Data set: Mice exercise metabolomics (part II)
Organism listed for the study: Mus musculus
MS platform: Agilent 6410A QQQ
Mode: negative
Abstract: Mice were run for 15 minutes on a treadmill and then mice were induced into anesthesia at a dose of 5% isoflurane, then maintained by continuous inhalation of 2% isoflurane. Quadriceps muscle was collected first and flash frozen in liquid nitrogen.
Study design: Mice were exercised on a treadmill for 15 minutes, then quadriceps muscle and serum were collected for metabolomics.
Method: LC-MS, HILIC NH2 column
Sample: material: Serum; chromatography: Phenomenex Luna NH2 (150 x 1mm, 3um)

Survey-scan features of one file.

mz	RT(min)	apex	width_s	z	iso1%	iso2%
297.035	8.56	8.9e2	18	-	-	-
444.981	8.57	9.8e2	24	-	-	-
250.041	8.59	1.4e3	18	-	-	-
341.034	8.59	1.0e3	42	-	-	-
250.985	8.59	8.7e2	14	-	-	-
251.035	8.59	7.4e2	9	-	-	-
136.938	8.61	1.1e3	19	-	-	-
330.978	8.61	1.0e3	20	-	-	-
331.099	8.62	9.8e2	11	-	-	-
331.920	8.62	7.5e2	46	-	-	-
234.924	8.64	9.7e2	35	-	-	-
129.092	8.64	9.1e2	9	-	-	-
261.134	8.64	7.8e2	7	-	-	-
331.105	8.66	9.7e2	16	-	-	-
199.172	8.69	1.4e3	35	-	-	-
211.065	8.69	9.5e2	37	-	-	-
177.041	8.69	9.3e2	6	-	-	-
194.987	8.69	7.8e2	16	-	-	-
265.147	8.69	7.7e2	15	-	-	-
185.153	8.69	7.6e2	13	-	-	-
159.846	8.71	1.1e3	39	-	-	-
269.244	8.71	7.3e2	7	-	-	-
326.035	8.72	1.3e3	9	-	-	-
271.090	8.72	1.2e3	15	-	-	-
280.986	8.72	1.2e3	12	-	-	-
135.973	8.72	9.1e2	46	-	-	-
388.131	8.72	9.0e2	15	-	-	-
430.980	8.72	7.1e2	14	-	-	-
275.109	8.74	8.8e2	6	-	-	-
444.976	8.74	7.2e2	12	-	-	-
330.086	8.76	1.1e3	10	-	-	-
365.033	8.76	1.0e3	23	-	-	-
234.925	8.76	9.6e2	9	-	-	-
136.894	8.76	8.9e2	10	-	-	-
286.103	8.79	8.3e2	10	-	-	-
170.833	8.82	7.2e2	44	-	-	-
209.937	8.84	1.2e3	24	-	-	-
327.021	8.84	1.1e3	42	-	-	-
195.037	8.84	9.7e2	42	-	-	-
380.974	8.84	7.7e2	11	-	-	-
